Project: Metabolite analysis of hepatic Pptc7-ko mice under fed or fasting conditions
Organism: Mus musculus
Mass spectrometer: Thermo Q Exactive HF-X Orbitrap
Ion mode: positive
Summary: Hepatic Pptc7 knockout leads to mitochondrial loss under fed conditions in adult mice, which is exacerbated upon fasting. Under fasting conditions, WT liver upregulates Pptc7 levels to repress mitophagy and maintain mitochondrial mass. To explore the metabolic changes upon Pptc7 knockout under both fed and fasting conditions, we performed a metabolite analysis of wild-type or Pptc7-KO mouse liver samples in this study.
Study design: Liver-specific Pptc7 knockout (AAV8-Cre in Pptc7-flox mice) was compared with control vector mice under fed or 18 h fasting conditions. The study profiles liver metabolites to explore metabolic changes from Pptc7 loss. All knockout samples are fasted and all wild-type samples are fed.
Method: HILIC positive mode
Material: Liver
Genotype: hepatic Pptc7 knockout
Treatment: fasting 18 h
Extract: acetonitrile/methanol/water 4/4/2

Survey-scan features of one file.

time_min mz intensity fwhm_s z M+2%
1.59 192.9444 4.7e5 14 - -
1.59 86.0606 4.2e5 20 - -
1.59 233.9148 2.6e5 7 - -
1.60 522.2860 2.0e6 17 - -
1.60 392.1921 8.1e5 9 1 -
1.60 311.2116 5.5e5 7 1 -
1.61 293.8956 2.8e5 10 - -
1.62 208.9183 4.2e5 33 - -
1.62 346.2738 3.5e5 15 1 -
1.64 500.3040 1.7e6 16 1 -
1.64 139.9146 1.4e6 82 - -
1.64 261.1994 8.8e5 8 1 -
1.64 517.3305 4.8e5 16 1 -
1.64 331.3398 4.3e5 12 - -
1.64 483.2966 3.9e5 17 - -
1.64 607.3910 3.6e5 40 - -
1.64 307.2013 3.5e5 11 - -
1.64 526.3607 2.8e5 4 2 -
1.69 243.1828 2.5e6 5 2 -
1.69 485.3584 1.6e6 6 1 9
1.69 536.2653 8.9e5 18 - -
1.69 74.0971 8.2e5 135 - -
1.70 531.3098 1.4e6 17 1 -
1.70 285.2535 5.5e5 8 - -
1.71 210.0616 6.0e5 11 - -
1.75 537.2686 2.6e5 22 - -
1.76 451.1642 3.8e5 11 - -
1.77 148.0968 2.6e6 10 1 -
1.77 130.0863 1.9e6 11 - -
1.77 256.8503 9.3e5 5 3 -
1.77 245.2222 5.1e5 9 - -
1.77 188.0739 3.7e5 18 - -
1.78 384.7718 1.7e6 5 2 -
1.78 434.7797 2.6e5 19 2 -
1.81 120.0657 1.5e6 7 - -
1.82 104.9927 2.3e6 8 - -
1.82 183.0685 1.6e6 20 - -
1.82 79.9903 1.3e6 7 - -
1.83 205.0505 9.5e5 13 - -
1.83 142.1226 5.5e5 43 - -
1.83 116.0708 4.9e5 27 - -
1.83 102.0553 4.3e5 12 - -
1.85 90.0554 1.2e6 5 - -
1.85 796.5268 1.0e6 10 1 -
1.85 548.2848 4.6e5 10 - -
1.85 603.2925 3.1e5 31 - -
1.88 165.1134 4.4e5 150 - -
1.89 230.1397 4.3e5 95 - -
1.89 746.5611 3.4e5 8 - -
1.90 480.2776 3.1e6 22 - -
1.90 462.2668 9.2e5 50 - -
1.90 560.2627 5.5e5 37 - -
1.90 534.3287 4.4e5 19 - -
1.90 517.3022 2.4e5 18 - -
1.91 514.2833 7.0e5 23 - -
1.91 509.3331 2.5e5 6 - -
1.91 195.1667 2.3e5 10 - -
1.92 104.9926 2.2e6 4 - -
1.92 74.0606 5.5e5 12 - -
1.92 206.0659 2.9e5 62 - -
1.93 79.9903 1.3e6 12 - -
1.93 88.0760 1.1e6 11 - -
1.93 156.1382 1.0e6 14 - -
1.93 71.0610 9.1e5 25 - -
1.93 122.0966 5.1e5 356 - -
1.93 771.5639 2.4e5 15 - -
1.94 538.2809 1.9e6 35 1 -
1.94 533.3255 1.7e6 23 - -
1.94 498.2881 1.6e6 16 1 -
1.94 516.2990 7.8e5 26 - -
1.94 444.3832 5.2e5 11 1 -
1.94 554.2555 3.7e5 16 - -
1.94 463.2702 3.0e5 40 - -
1.94 808.5135 2.5e5 18 - -
1.94 576.2368 2.4e5 16 - -
1.95 481.2810 9.8e5 15 - -
1.95 192.8136 5.4e5 8 - -
1.95 102.0553 4.1e5 8 - -
1.95 146.1175 3.6e5 13 - -
1.96 214.1412 2.7e6 11 1 -
1.96 191.5086 5.2e5 6 - -
1.97 104.9927 1.8e6 5 - -
1.97 193.1571 1.3e6 7 - -
1.97 246.1521 7.2e5 16 1 -
1.97 98.0969 5.1e5 13 - -
1.97 234.0406 4.7e5 11 - -
1.97 116.1072 4.5e5 19 - -
1.97 191.9892 2.5e5 13 - -
1.97 306.2061 2.3e5 4 - -
1.98 190.1439 6.7e5 12 - -
1.98 173.0670 5.7e5 18 - -
1.98 270.0826 3.4e5 14 - -
1.98 192.2085 2.4e5 7 - -
1.99 147.0763 2.8e6 10 1 -
1.99 212.0585 2.1e6 11 1 7
1.99 370.2949 1.6e6 12 1 -
1.99 341.2221 3.3e5 7 1 -
1.99 515.2865 2.4e5 13 - -
2.02 551.2693 4.1e5 24 - -
2.02 172.1330 3.3e5 17 - -
2.02 125.0904 2.6e5 43 - -
2.02 452.3944 2.5e5 42 - -
2.05 137.0588 1.0e6 21 - -
2.05 191.9855 5.3e5 4 - -
2.05 169.0971 4.6e5 15 - -
2.05 130.0499 2.4e5 9 - -
2.06 104.9926 1.6e6 3 - -
2.06 192.3316 6.2e5 13 - -
2.06 177.0881 4.6e5 22 - -
2.06 129.0660 4.4e5 7 - -
2.07 430.3677 1.3e6 10 1 -
2.07 362.3262 3.6e5 34 - -
2.07 813.5482 2.4e5 36 - -
2.08 550.2659 1.3e6 13 - -
2.09 210.0872 3.3e5 42 - -
2.09 887.5636 2.8e5 12 - -
2.11 104.9927 1.6e6 7 - -
2.11 104.1074 7.8e5 11 - -
2.11 521.3351 2.6e5 5 - -
2.12 485.3584 1.7e6 5 1 8
2.12 111.0556 9.5e5 22 - -
2.12 392.1921 3.4e5 6 - -
2.12 127.0867 3.0e5 11 - -
2.13 356.3520 1.5e6 9 1 -
2.13 79.9903 1.2e6 4 - -
2.13 414.1743 3.7e5 6 - -
2.13 272.1852 3.0e5 104 - -
2.14 233.0995 1.3e6 12 - -
2.14 176.0740 7.0e5 18 - -
2.14 709.5152 4.0e5 9 - -
2.14 270.1230 3.8e5 7 - -
2.14 190.0535 3.5e5 17 - -
2.14 132.1019 3.1e5 20 - -
2.15 166.0975 4.0e5 22 - -
2.16 358.3678 9.5e5 7 1 -
2.16 212.0951 9.1e5 130 - -
2.16 128.1071 6.3e5 62 - -
2.16 139.0502 5.7e5 17 - -
2.16 585.3743 3.2e5 11 - -
2.18 745.5567 7.2e5 55 - -
2.18 338.3414 5.5e5 23 - -
2.18 812.5454 4.9e5 31 - -
2.18 293.1907 4.8e5 7 2 -
2.18 268.3871 3.7e5 10 - -
2.19 268.3893 2.9e5 5 - -
2.20 723.4840 4.8e5 19 - -
2.21 191.1542 2.5e5 29 - -
2.23 123.0554 1.0e6 4 - -
2.24 331.3397 6.6e5 10 - -
2.29 437.1932 2.3e6 21 1 -
2.29 453.1671 1.4e6 27 - -
2.29 726.4617 6.6e5 27 1 -
2.29 111.5194 5.8e5 12 - -
2.29 489.3184 2.7e5 23 - -
2.30 686.4387 1.9e6 67 1 6
2.30 123.0554 8.9e5 7 - -
2.30 103.0699 3.2e5 15 - -
2.31 473.2647 3.4e5 51 - -
2.32 121.0722 2.8e5 12 - -
2.34 138.1277 1.1e6 8 - -
2.34 86.0970 8.5e5 36 - -
2.34 269.1823 3.2e5 10 - -
2.34 267.0323 2.8e5 10 - -
2.35 721.5065 1.6e6 49 1 -
2.35 244.2633 1.3e6 77 1 -
2.35 79.9903 1.2e6 7 - -
2.35 494.5657 5.8e5 10 1 -
2.35 332.3158 5.6e5 15 1 -
2.35 374.3626 3.4e5 13 - -
2.35 454.1707 3.4e5 23 - -
2.35 522.5973 3.0e5 12 1 -
2.35 724.4892 2.6e5 19 - -
2.36 512.5039 2.4e5 50 - -
2.41 144.0655 5.7e5 8 - -
2.42 305.2876 3.2e5 17 - -
2.44 107.9671 1.1e6 7 - -
2.44 130.1227 2.5e5 27 - -
2.45 123.0554 1.1e6 5 - -
2.45 268.3883 6.2e5 12 - -
2.45 371.2983 4.3e5 12 - -
2.45 248.0354 2.4e5 12 - -
2.46 146.0187 1.1e6 5 - -
2.46 232.0611 6.1e5 14 - -
2.46 160.0968 2.7e5 14 - -
2.47 139.0423 1.5e6 21 - -
2.48 104.9927 2.9e6 3 - -
2.48 370.2948 2.2e6 12 - -
2.48 304.2844 1.5e6 16 - -
2.48 107.9671 1.3e6 3 - -
2.48 805.3772 1.1e6 15 - -
2.48 210.0794 1.1e6 17 - -
2.48 430.3676 8.5e5 13 - -
2.49 161.0920 1.5e6 16 1 -
2.49 99.0557 6.4e5 78 - -
2.50 138.1277 1.2e6 6 - -
2.50 271.1119 2.8e5 13 - -
2.51 806.3810 5.3e5 11 1 -
2.51 783.3944 2.5e5 13 1 -
2.52 477.1760 2.2e6 12 1 5
2.52 875.5666 2.6e5 12 - -
